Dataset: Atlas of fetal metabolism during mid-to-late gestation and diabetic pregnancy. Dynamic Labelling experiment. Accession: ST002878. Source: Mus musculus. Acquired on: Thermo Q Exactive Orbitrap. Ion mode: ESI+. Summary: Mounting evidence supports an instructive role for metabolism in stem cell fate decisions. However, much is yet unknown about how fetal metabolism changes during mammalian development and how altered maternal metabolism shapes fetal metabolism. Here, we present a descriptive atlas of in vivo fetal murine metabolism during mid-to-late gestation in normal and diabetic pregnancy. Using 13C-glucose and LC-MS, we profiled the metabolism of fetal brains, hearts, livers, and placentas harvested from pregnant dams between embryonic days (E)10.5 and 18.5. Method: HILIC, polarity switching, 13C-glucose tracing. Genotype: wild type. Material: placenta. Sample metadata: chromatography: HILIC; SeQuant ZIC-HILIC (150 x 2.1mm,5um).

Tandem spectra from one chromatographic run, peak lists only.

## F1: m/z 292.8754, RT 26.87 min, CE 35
mz | height
128.9535 | 1.00
101.5419 | 0.03
94.7605 | 0.02
91.9261 | 0.03
85.5593 | 0.03
85.2806 | 0.03
83.4907 | 0.03
73.0991 | 0.02
59.4566 | 0.03

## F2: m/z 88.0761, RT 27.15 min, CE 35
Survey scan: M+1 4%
mz | height
88.0762 | 1.00
83.0282 | 0.01
82.0536 | 0.01
70.0658 | 0.20

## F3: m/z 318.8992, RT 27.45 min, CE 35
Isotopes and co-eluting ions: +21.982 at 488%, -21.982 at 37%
mz | height
234.9182 | 0.05
185.5365 | 0.03
128.9535 | 1.00
103.4658 | 0.03
81.0960 | 0.02
70.4530 | 0.02
66.2694 | 0.03
53.4139 | 0.03

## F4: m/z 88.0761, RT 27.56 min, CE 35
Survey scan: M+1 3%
mz | height
88.0762 | 1.00
70.0657 | 0.26
63.9167 | 0.01

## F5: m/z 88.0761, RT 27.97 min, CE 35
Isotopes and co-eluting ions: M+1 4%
mz | height
88.0762 | 1.00
70.0658 | 0.21
69.0388 | 0.01
60.0874 | 0.01
